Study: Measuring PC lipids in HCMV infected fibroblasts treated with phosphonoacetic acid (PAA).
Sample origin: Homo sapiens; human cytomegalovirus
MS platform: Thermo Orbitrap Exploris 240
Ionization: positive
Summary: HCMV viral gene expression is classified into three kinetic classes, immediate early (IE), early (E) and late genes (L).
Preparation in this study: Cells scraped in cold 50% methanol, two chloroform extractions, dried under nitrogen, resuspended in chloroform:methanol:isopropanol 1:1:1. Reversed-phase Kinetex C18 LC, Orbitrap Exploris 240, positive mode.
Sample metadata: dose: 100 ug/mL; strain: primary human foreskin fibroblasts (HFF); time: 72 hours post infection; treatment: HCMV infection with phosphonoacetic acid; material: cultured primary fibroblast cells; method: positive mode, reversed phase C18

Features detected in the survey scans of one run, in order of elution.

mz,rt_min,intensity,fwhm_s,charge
858.6942,9.66,4.8e5,6,1
880.6765,9.66,1.4e5,6,1
1070.7588,9.66,6.9e4,10,-
626.2823,9.66,6.1e4,31,-
922.7254,9.67,4.5e5,20,1
562.4019,9.67,9.2e4,21,-
726.5023,9.69,1.0e5,41,-
384.3469,9.70,6.9e4,12,-
944.7074,9.72,7.6e4,8,-
341.3051,9.72,6.1e4,7,-
660.6649,9.74,4.3e5,5,1
779.7958,9.74,4.0e5,5,1
700.6571,9.74,2.7e5,5,1
949.7454,9.74,1.5e5,15,-
737.7493,9.74,1.4e5,5,-
206.1903,9.74,1.0e5,17,-
722.7133,9.74,9.6e4,4,-
783.5720,9.74,8.9e4,20,-
559.4932,9.74,7.7e4,13,-
1075.7136,9.74,7.1e4,7,-
586.5038,9.74,6.0e4,5,-
765.7806,9.75,2.2e5,5,1
751.7647,9.75,1.7e5,6,-
784.5828,9.75,8.1e4,6,-
236.1726,9.75,7.4e4,8,-
906.7311,9.77,9.4e4,14,-
974.7566,9.77,9.1e4,31,-
582.8621,9.77,8.0e4,39,-
887.7286,9.77,7.6e4,6,-
238.1672,9.77,7.0e4,16,-
948.7410,9.78,2.3e5,25,-
497.3810,9.78,7.3e4,6,-
485.4674,9.78,6.2e4,22,-
875.6565,9.80,7.2e4,8,-
1055.2977,9.83,7.1e5,4,1
1054.2966,9.83,6.1e5,5,-
741.7156,9.83,1.3e5,4,-
698.6283,9.83,1.2e5,8,-
779.5929,9.83,8.7e4,18,-
624.8467,9.83,7.3e4,35,-
670.6342,9.85,5.0e5,6,1
712.6811,9.85,4.5e5,6,1
635.5967,9.85,4.5e5,5,1
675.5896,9.85,4.3e5,4,1
726.6970,9.85,3.7e5,5,1
754.7283,9.85,3.4e5,5,1
740.7128,9.85,1.6e5,5,-
778.5541,9.85,1.0e5,37,-
665.5693,9.85,9.5e4,49,-
872.6505,9.85,8.5e4,26,-
1373.9477,9.85,8.0e4,6,-
1418.9170,9.85,6.1e4,10,-
1390.9750,9.86,2.7e5,10,1
1395.9304,9.86,1.4e5,10,1
625.2367,9.86,6.3e4,31,-
241.2218,9.86,6.2e4,9,-
696.6497,9.88,1.7e5,7,1
913.7445,9.88,1.1e5,11,-
662.6807,9.88,1.1e5,4,-
422.3266,9.88,9.4e4,32,-
780.7441,9.88,8.5e4,6,-
594.6014,9.88,6.5e4,14,-
886.7256,9.90,1.1e5,28,-
701.6055,9.90,8.7e4,5,-
738.6974,9.90,8.1e4,6,-
772.2728,9.90,7.3e4,11,-
882.7293,9.90,7.2e4,22,-
924.7406,9.91,3.2e5,31,-
591.4365,9.91,1.0e5,30,-
1417.9144,9.91,7.2e4,8,-
712.4867,9.91,6.6e4,13,-
306.2904,9.91,6.2e4,14,-
379.9163,9.93,9.6e4,34,-
912.7408,9.96,1.2e5,27,-
1421.9454,9.96,1.1e5,12,1
702.6609,9.96,8.9e4,16,-
394.3466,9.96,8.3e4,18,-
1440.9940,9.96,7.4e4,10,-
762.5284,9.96,6.2e4,17,-
722.6662,9.98,2.2e5,5,1
1416.9893,9.98,2.0e5,11,1
806.7592,9.98,1.1e5,4,-
661.6163,9.98,1.0e5,31,-
764.7125,9.98,9.6e4,7,-
727.6213,9.98,8.9e4,5,-
355.0697,9.98,7.6e4,27,-
324.2467,9.98,6.5e4,17,-
453.4779,9.98,6.2e4,20,-
702.8634,9.99,1.5e5,11,-
443.2194,9.99,8.3e4,22,-
278.2455,9.99,7.5e4,37,-
210.1853,9.99,6.4e4,18,-
258.2701,9.99,6.3e4,27,-
1092.6900,10.01,6.8e4,8,-
1443.9279,10.01,6.6e4,11,1
429.0884,10.01,6.1e4,8,-
660.6140,10.03,2.0e5,75,-
875.7295,10.03,1.2e5,16,-
925.7441,10.04,1.6e5,25,-
951.7602,10.04,1.4e5,21,-
783.5718,10.04,8.7e4,9,-
625.3823,10.04,6.8e4,8,-
496.4197,10.04,6.3e4,6,-
762.2191,10.06,7.8e4,52,-
612.1825,10.07,7.4e4,19,-
207.1855,10.07,6.3e4,13,-
901.7447,10.09,6.6e5,17,1
832.7147,10.09,9.7e4,13,-
1467.0080,10.09,8.8e4,11,-
950.7565,10.11,2.4e5,23,-
468.3893,10.11,7.9e4,13,-
1404.9901,10.11,6.9e4,13,-
594.6011,10.11,6.7e4,15,-
244.2271,10.11,6.7e4,7,-
590.4778,10.11,6.5e4,10,-
1392.9899,10.12,1.6e5,10,1
1443.0062,10.12,1.5e5,12,1
324.2467,10.12,8.4e4,4,-
562.4461,10.12,8.0e4,14,-
884.7450,10.12,6.9e4,8,-
913.7445,10.12,6.2e4,6,-
1128.3154,10.14,7.5e5,4,1
814.6876,10.14,7.4e4,17,-
224.2010,10.14,6.0e4,9,-
926.7568,10.15,7.7e5,22,1
1397.9464,10.15,1.1e5,8,1
858.7302,10.15,9.5e4,21,-
838.8390,10.15,6.5e4,7,-
517.4464,10.15,6.3e4,29,-
976.7730,10.17,1.0e5,38,-
744.7081,10.17,7.3e4,21,-
863.6501,10.17,7.1e4,14,-
498.2434,10.17,7.0e4,13,-
631.6215,10.19,1.1e5,4,-
1426.9741,10.19,7.9e4,10,-
1419.0059,10.20,8.2e5,10,1
1401.9791,10.20,2.4e5,10,1
630.6183,10.20,1.7e5,7,-
1445.9433,10.22,2.4e5,9,1
1467.9272,10.22,1.5e5,10,1
531.4621,10.22,7.7e4,47,-
438.3787,10.22,7.1e4,28,-
908.2599,10.22,6.1e4,8,-
556.2547,10.23,6.6e4,8,-
1423.9607,10.25,5.3e5,11,1
311.2344,10.25,8.7e4,38,-
384.3470,10.27,9.0e4,10,-
492.8838,10.27,8.9e4,27,-
663.6282,10.28,1.5e5,5,-
324.2467,10.28,7.8e4,44,-
278.2454,10.28,7.5e4,26,-
582.8619,10.28,7.5e4,11,-
238.1672,10.28,7.1e4,11,-
451.3753,10.28,6.9e4,15,-
261.1307,10.28,6.7e4,6,-
698.6653,10.30,3.0e5,6,1
740.7131,10.30,1.8e5,6,1
782.7590,10.30,1.8e5,4,1
703.6205,10.30,1.4e5,4,1
489.3130,10.30,9.7e4,29,-
224.2010,10.30,6.5e4,6,-
1449.9752,10.31,2.6e5,13,1
780.7440,10.31,8.9e4,5,-
724.6811,10.33,2.2e5,8,1
766.7283,10.33,1.6e5,7,-
1471.9590,10.33,1.5e5,9,-
808.7752,10.33,1.3e5,7,-
729.6372,10.33,1.1e5,6,1
1452.9921,10.33,8.2e4,7,-
1445.0208,10.35,5.3e5,10,1
1469.0214,10.35,1.4e5,13,1
560.8713,10.35,8.1e4,15,-
300.0721,10.35,7.8e4,70,-
668.6934,10.35,6.1e4,4,-
953.7760,10.36,1.7e5,13,-
1427.9935,10.36,1.1e5,15,1
1493.9421,10.36,1.1e5,12,1
1495.0352,10.36,6.4e4,12,-
1472.9630,10.38,1.4e5,9,-
1434.0262,10.38,1.2e5,12,-
1437.9770,10.38,1.0e5,11,1
533.4392,10.38,8.2e4,23,-
682.4870,10.38,7.2e4,14,-
467.3825,10.38,6.8e4,25,-
562.4460,10.38,6.8e4,42,-
952.7715,10.39,1.7e5,16,-
582.8618,10.39,9.5e4,9,-
238.1670,10.39,6.4e4,12,-
626.2818,10.41,7.3e4,28,-
750.6971,10.43,2.6e5,5,-
834.7910,10.43,1.1e5,4,1
536.1651,10.43,1.0e5,19,-
792.7437,10.43,9.7e4,6,-
369.3516,10.43,8.0e4,11,-
806.7599,10.43,7.9e4,6,-
914.7558,10.43,7.5e4,6,-
755.6522,10.43,7.5e4,4,-
498.2436,10.43,6.2e4,8,-
1202.3339,10.44,6.3e5,5,1
1471.0361,10.44,2.2e5,12,1
